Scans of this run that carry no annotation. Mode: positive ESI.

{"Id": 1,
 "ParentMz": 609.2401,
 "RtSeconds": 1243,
 "ms2": {"531.2344": 10.8,"549.2405": 6.4,"559.2395": 8.1,"591.2565": 100.0,"592.2530": 36.3,"593.2773": 5.0}}

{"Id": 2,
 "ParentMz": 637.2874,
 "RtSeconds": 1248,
 "ms2": {"165.1810": 4.4,"296.1136": 4.2,"525.1799": 14.7,"526.1945": 5.5,"581.2446": 81.7,"582.2367": 26.3,"583.2507": 7.6,"637.2950": 100.0}}

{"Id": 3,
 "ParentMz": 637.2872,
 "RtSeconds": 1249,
 "ms2": {"147.1138": 5.1,"337.0143": 4.2,"393.0750": 6.8,"449.5391": 4.0,"525.1718": 16.7,"525.2394": 9.4,"581.2368": 100.0,"581.3978": 5.9,"582.2386": 22.9,"583.2429": 4.6,"622.3394": 4.3}}

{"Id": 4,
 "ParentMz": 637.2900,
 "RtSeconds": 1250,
 "ms2": {"147.1165": 3.0,"337.0265": 5.6,"393.0785": 7.9,"393.1352": 3.3,"476.4241": 3.2,"525.2050": 11.1,"526.1727": 5.3,"572.9770": 3.1,"581.2395": 100.0,"581.4487": 4.7,"582.2449": 28.9,"582.4303": 3.3,"583.2625": 5.7,"583.3793": 3.0}}

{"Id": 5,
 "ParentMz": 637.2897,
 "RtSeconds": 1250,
 "ms2": {"337.0155": 5.3,"393.0887": 8.9,"393.3576": 3.4,"525.1800": 17.3,"568.8038": 3.4,"581.2363": 100.0,"582.2469": 35.5,"582.3174": 13.5,"583.2319": 9.3}}

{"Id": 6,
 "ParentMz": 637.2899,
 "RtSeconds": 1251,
 "ms2": {"337.0206": 3.4,"341.2478": 2.4,"393.0825": 10.0,"394.0872": 2.4,"525.1747": 16.2,"526.1769": 3.8,"581.2380": 100.0,"582.2413": 32.8,"583.2413": 4.3,"626.7080": 2.6}}

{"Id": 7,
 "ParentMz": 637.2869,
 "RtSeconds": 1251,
 "ms2": {"83.0490": 4.0,"337.0206": 3.6,"393.0863": 7.6,"525.1771": 10.6,"526.1923": 5.2,"526.2474": 3.4,"581.2376": 100.0,"581.5271": 2.4,"582.2395": 30.4,"583.2375": 5.2,"583.2991": 5.6}}

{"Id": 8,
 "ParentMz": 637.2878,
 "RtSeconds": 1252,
 "ms2": {"320.1974": 2.6,"337.0171": 3.2,"337.0726": 2.7,"393.0866": 8.4,"469.1026": 3.4,"525.1726": 11.7,"581.2388": 100.0,"582.2424": 32.4,"582.4313": 3.3,"583.2402": 2.8}}

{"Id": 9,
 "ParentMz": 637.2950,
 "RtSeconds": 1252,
 "ms2": {"393.0811": 10.5,"469.1274": 2.8,"525.1813": 8.3,"525.2233": 10.1,"526.2097": 3.5,"581.2420": 86.9,"581.4067": 3.8,"582.2410": 20.1,"583.2560": 5.1,"637.3002": 100.0}}

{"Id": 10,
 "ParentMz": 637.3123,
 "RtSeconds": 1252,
 "ms2": {"337.0222": 6.6,"449.1408": 5.6,"525.1765": 20.3,"581.2421": 100.0,"582.2538": 32.7,"583.2602": 6.4}}

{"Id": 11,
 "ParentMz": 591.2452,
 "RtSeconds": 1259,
 "ms2": {"259.2073": 100.0}}

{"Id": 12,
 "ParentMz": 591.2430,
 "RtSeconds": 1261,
 "ms2": {"584.1620": 100.0}}

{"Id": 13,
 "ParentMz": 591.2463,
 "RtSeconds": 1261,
 "ms2": {"313.2708": 2.0,"531.2875": 1.5,"532.2148": 1.4,"591.2544": 100.0}}

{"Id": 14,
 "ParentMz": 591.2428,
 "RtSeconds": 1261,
 "ms2": {"313.2810": 100.0}}

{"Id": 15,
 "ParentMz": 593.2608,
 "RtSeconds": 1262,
 "ms2": {"533.2601": 5.8,"591.2535": 100.0}}

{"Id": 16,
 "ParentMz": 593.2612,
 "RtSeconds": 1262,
 "ms2": {"520.2744": 4.4,"531.2425": 4.7,"533.2530": 12.1,"584.0699": 4.4,"591.2547": 100.0}}

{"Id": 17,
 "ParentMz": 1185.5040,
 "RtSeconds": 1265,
 "ms2": {"591.2671": 3.7,"592.2579": 4.4,"593.2725": 100.0,"593.4562": 4.2,"593.5286": 3.1,"594.2723": 40.9,"594.3859": 6.7,"595.2773": 10.9,"596.2878": 3.7}}

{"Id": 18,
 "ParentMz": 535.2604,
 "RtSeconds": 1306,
 "ms2": {"391.1768": 100.0}}

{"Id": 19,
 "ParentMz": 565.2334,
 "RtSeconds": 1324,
 "ms2": {"105.0655": 43.1,"503.2508": 64.7,"504.2933": 78.4,"521.2570": 100.0}}

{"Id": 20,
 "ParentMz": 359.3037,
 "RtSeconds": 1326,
 "ms2": {"67.0517": 15.0,"69.0695": 14.5,"71.0849": 100.0,"81.0697": 41.7,"83.0858": 22.3,"85.0634": 11.5,"85.1008": 98.5,"95.0859": 81.2,"97.1029": 17.7,"99.1183": 18.5,"109.1013": 45.6,"111.1170": 12.9,"123.1155": 10.8,"137.1306": 11.8,"151.1458": 8.4,"267.2644": 23.5,"285.2753": 10.4,"341.2976": 22.7}}

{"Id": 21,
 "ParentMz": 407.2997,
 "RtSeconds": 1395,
 "ms2": {"79.0515": 5.5,"91.0502": 5.9,"93.0938": 5.4,"95.0605": 6.4,"107.0860": 10.1,"121.0684": 9.1,"133.1036": 26.2,"135.1153": 10.0,"161.0955": 21.8,"179.1074": 100.0,"180.1104": 14.7,"390.0624": 5.5}}

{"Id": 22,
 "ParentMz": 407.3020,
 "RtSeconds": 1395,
 "ms2": {"85.1004": 6.6,"93.0697": 13.2,"107.0851": 25.6,"121.0655": 5.1,"133.1004": 10.8,"134.1099": 7.2,"135.1204": 15.8,"161.0942": 33.8,"179.1079": 100.0,"180.1035": 12.4,"197.1102": 6.4,"229.2203": 6.5}}

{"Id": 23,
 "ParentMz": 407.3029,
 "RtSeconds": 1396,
 "ms2": {"67.0552": 6.6,"93.0691": 7.3,"107.0856": 16.8,"121.0607": 5.1,"133.0706": 4.6,"133.1004": 26.0,"135.1151": 18.3,"161.0983": 26.8,"162.0966": 6.6,"179.1059": 100.0,"180.1082": 14.5,"197.1169": 6.6}}

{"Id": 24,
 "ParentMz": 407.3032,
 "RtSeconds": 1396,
 "ms2": {"93.0673": 7.8,"107.0852": 30.1,"109.1033": 4.5,"121.0674": 4.6,"133.0998": 35.2,"134.1085": 5.5,"135.1167": 16.4,"151.1069": 4.9,"161.0920": 30.9,"162.1000": 7.5,"166.1427": 4.8,"179.1067": 100.0,"179.1763": 4.6,"180.1059": 9.9,"197.1190": 4.7}}

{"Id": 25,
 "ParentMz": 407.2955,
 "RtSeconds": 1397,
 "ms2": {"93.0716": 7.3,"107.0881": 8.2,"109.1051": 5.0,"121.0612": 5.0,"133.1004": 21.5,"135.1145": 6.9,"161.0938": 17.7,"179.1073": 100.0,"180.1053": 8.6}}

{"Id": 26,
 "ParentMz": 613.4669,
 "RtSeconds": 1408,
 "ms2": {"81.0710": 44.4,"95.0845": 28.3,"109.1208": 30.0,"121.0961": 48.9,"123.1168": 42.2,"135.1168": 34.4,"187.1420": 30.0,"227.1876": 27.8,"259.2008": 35.0,"261.2213": 47.2,"333.2434": 65.0,"335.2543": 100.0,"337.2656": 47.2,"407.2657": 31.7,"517.3805": 33.3,"595.4744": 38.3,"596.4797": 33.3,"596.5362": 38.3}}

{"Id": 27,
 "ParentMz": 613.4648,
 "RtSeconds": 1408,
 "ms2": {"95.0859": 84.6,"109.0984": 35.6,"123.1156": 38.3,"131.0831": 36.2,"135.1155": 40.9,"259.2030": 67.8,"260.1955": 44.3,"261.2221": 44.3,"322.2283": 35.6,"333.2385": 65.8,"335.2681": 100.0,"337.2827": 47.0,"346.1724": 35.6,"355.2892": 36.9,"408.8842": 35.6,"595.4507": 71.1,"595.5238": 36.2,"596.5173": 38.3}}

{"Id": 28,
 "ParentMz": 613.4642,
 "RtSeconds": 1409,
 "ms2": {"95.0825": 35.3,"107.0953": 23.0,"109.1003": 23.0,"111.1298": 27.2,"121.1001": 29.8,"161.1400": 32.3,"259.2022": 31.1,"261.2238": 26.8,"262.2199": 26.4,"279.2616": 29.0,"323.2747": 23.8,"334.2523": 22.1,"335.2535": 100.0,"336.2706": 26.8,"337.2652": 64.3,"492.3467": 34.0,"595.4756": 38.7,"596.4749": 30.6}}

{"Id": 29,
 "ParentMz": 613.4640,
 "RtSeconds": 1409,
 "ms2": {"69.0733": 31.7,"95.0850": 37.6,"109.0970": 33.3,"121.1019": 42.8,"149.1347": 28.0,"241.1841": 36.0,"259.2115": 70.9,"261.2141": 30.7,"261.2531": 47.1,"262.2231": 47.1,"325.2727": 29.1,"333.2456": 49.7,"335.2635": 100.0,"337.2679": 55.5,"338.2797": 44.4,"449.3157": 28.6,"529.3765": 29.1,"595.4650": 95.2}}

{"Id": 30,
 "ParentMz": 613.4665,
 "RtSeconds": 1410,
 "ms2": {"67.0542": 45.4,"95.0860": 41.1,"105.0770": 50.9,"135.1165": 34.3,"149.1293": 45.4,"173.1255": 52.7,"259.2063": 50.3,"261.2172": 88.9,"279.2387": 91.4,"322.2552": 34.3,"335.2499": 100.0,"336.2661": 51.5,"336.3058": 41.1,"337.2723": 44.8,"415.3083": 36.8,"455.3647": 46.0,"517.4158": 42.9,"595.4678": 60.1}}

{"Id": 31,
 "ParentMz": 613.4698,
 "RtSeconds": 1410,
 "ms2": {"123.1124": 6.5,"145.1077": 6.5,"147.1153": 5.6,"175.1478": 6.0,"209.1539": 6.4,"213.2056": 6.9,"243.2097": 5.8,"259.2016": 7.5,"261.2234": 6.3,"294.2316": 6.0,"317.2393": 7.1,"319.2795": 6.1,"333.2401": 14.9,"335.2642": 16.0,"337.2690": 7.5,"595.4672": 10.7,"596.4948": 10.6,"613.4761": 100.0}}

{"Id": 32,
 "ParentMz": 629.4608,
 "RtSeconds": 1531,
 "ms2": {"629.4689": 100.0,"629.7051": 4.3}}

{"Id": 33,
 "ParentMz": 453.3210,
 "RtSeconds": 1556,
 "ms2": {"187.0370": 100.0,"188.0393": 13.3,"369.3372": 6.3}}

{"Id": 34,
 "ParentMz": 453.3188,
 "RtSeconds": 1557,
 "ms2": {"187.0367": 100.0,"188.0380": 14.1,"190.0404": 4.8,"205.0486": 7.0,"453.3213": 16.0}}

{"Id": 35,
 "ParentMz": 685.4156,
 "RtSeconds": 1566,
 "ms2": {"73.0531": 100.0}}

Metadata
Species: Eremophila latrobei
MS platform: micrOTOF-Q II
Preparation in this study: Leaf material extracted (weight normalised), 50% acetonitrile extract, LC-MS/MS on micrOTOF-Q II, used for feature-based molecular networking.
Phylogenetic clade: h10
Setting: eremean
Material: leaf extract
Project: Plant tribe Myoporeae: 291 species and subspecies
